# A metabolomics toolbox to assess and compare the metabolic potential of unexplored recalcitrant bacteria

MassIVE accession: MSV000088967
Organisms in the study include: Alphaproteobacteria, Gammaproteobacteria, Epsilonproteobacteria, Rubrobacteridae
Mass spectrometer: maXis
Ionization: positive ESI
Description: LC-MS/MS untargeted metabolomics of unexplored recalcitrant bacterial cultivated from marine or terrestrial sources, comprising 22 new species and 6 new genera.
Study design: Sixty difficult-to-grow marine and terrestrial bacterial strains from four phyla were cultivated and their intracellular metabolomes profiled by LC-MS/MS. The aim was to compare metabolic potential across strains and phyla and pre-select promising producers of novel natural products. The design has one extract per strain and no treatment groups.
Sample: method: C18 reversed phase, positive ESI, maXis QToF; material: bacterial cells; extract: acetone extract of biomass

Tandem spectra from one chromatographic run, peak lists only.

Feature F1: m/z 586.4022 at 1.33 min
m/z	118.0864	235.1656	236.1687	352.2448
Relative intensity	64	100	11	5

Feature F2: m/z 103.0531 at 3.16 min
m/z	77.0385	95.0494	103.0544
Relative intensity	79	11	100

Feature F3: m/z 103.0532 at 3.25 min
m/z	77.0386	78.0421	95.0494	103.0544
Relative intensity	80	4	7	100

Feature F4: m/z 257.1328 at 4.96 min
m/z	99.0388	117.0498	139.0732	140.0767	141.0493	159.0601	177.0705	199.0908	217.1018
Relative intensity	13	8	100	10	19	13	9	15	16

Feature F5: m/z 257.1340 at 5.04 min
m/z	99.0384	117.0487	139.0730	140.0765	141.0489	159.0598	177.0703	199.0909	217.1015
Relative intensity	12	8	100	8	11	9	10	14	18

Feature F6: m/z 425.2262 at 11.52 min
m/z	425.2259
Relative intensity	100

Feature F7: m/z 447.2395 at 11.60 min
m/z	447.2392
Relative intensity	100

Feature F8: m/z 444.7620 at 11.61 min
m/z	215.1290	427.2450
Relative intensity	100	37

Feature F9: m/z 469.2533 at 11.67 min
m/z	215.1285	469.2520
Relative intensity	6	100

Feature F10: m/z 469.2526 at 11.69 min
m/z	215.1279	469.2523
Relative intensity	4	100

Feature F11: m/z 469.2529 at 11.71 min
m/z	215.1290	469.2528
Relative intensity	5	100

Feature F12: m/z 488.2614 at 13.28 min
m/z	199.1326	215.1295	488.2608
Relative intensity	5	11	100

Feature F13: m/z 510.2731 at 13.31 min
m/z	215.1287	510.2737
Relative intensity	10	100

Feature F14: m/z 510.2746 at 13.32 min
m/z	89.0601	121.0760	215.1285	510.2730
Relative intensity	4	6	13	100

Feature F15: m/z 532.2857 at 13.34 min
m/z	121.0760	215.1290	532.2861
Relative intensity	5	15	100

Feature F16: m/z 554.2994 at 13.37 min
m/z	215.1282	554.2996
Relative intensity	14	100

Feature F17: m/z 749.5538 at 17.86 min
m/z	749.5498
Relative intensity	100

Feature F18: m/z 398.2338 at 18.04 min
m/z	149.0238	398.2336
Relative intensity	47	100

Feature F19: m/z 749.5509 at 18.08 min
m/z	749.5505
Relative intensity	100

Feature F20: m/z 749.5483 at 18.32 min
m/z	749.5491
Relative intensity	100

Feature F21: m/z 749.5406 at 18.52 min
m/z	749.5475
Relative intensity	100

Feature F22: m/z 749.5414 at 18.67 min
m/z	749.5482
Relative intensity	100

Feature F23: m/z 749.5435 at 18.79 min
m/z	749.5480
Relative intensity	100

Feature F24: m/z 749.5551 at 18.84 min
m/z	749.5485
Relative intensity	100

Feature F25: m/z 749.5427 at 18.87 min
m/z	749.5482
Relative intensity	100

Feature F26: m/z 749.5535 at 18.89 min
m/z	749.5482
Relative intensity	100

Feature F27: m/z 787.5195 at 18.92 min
m/z	226.9523	787.5190
Relative intensity	3	100

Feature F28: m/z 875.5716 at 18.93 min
m/z	875.5713
Relative intensity	100

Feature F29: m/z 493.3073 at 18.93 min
m/z	307.2629	493.3067
Relative intensity	2	100

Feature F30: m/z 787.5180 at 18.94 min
m/z	787.5193
Relative intensity	100

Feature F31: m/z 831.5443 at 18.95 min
m/z	831.5457
Relative intensity	100

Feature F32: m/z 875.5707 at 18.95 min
m/z	875.5710
Relative intensity	100

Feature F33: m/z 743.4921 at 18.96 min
m/z	197.0802	603.5340	604.5394	743.4922
Relative intensity	2	7	5	100

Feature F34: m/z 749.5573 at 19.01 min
m/z	749.5477
Relative intensity	100

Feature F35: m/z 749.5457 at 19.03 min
m/z	749.5482
Relative intensity	100

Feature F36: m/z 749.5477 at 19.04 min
m/z	749.5475
Relative intensity	100

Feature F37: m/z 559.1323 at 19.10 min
m/z	226.9525	559.1324
Relative intensity	5	100

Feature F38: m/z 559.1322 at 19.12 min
m/z	226.9529	559.1322
Relative intensity	3	100

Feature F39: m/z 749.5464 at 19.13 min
m/z	749.5478
Relative intensity	100

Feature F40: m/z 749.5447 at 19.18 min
m/z	749.5479
Relative intensity	100

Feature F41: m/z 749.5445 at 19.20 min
m/z	749.5476
Relative intensity	100

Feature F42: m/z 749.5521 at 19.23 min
m/z	749.5485
Relative intensity	100

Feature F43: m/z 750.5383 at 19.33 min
m/z	749.5486	750.5517
Relative intensity	100	63

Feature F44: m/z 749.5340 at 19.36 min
m/z	749.5482
Relative intensity	100

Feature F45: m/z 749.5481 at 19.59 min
m/z	749.5485
Relative intensity	100

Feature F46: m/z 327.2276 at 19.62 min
m/z	326.3787	327.2279	327.3804
Relative intensity	18	100	5

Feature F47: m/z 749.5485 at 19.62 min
m/z	749.5481
Relative intensity	100

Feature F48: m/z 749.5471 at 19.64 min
m/z	749.5461
Relative intensity	100

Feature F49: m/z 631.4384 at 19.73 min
m/z	90.9767	226.9524	631.4395
Relative intensity	4	13	100

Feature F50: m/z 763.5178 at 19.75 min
m/z	164.0086	763.5181
Relative intensity	3	100

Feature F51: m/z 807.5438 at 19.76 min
m/z	807.5448
Relative intensity	100

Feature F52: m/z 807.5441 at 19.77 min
m/z	807.5445
Relative intensity	100

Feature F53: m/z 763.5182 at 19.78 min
m/z	164.0087	763.5176
Relative intensity	2	100

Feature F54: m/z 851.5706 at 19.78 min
m/z	124.0878	595.3278	851.5712
Relative intensity	2	1	100

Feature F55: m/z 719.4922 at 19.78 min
m/z	719.4922
Relative intensity	100

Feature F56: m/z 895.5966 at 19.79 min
m/z	895.5978
Relative intensity	100

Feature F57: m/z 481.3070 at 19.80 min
m/z	283.2637	481.3068
Relative intensity	3	100

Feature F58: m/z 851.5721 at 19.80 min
m/z	124.0875	851.5705
Relative intensity	1	100

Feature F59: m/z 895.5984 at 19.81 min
m/z	639.3587	895.5962
Relative intensity	2	100

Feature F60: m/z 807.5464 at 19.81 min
m/z	807.5433
Relative intensity	100

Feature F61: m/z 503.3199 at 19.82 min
m/z	283.2632	501.3739	503.3192
Relative intensity	4	2	100

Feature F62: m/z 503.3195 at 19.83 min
m/z	283.2632	501.3731	503.3196
Relative intensity	4	1	100

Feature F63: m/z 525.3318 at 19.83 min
m/z	283.2630	284.2666	525.3326
Relative intensity	4	2	100
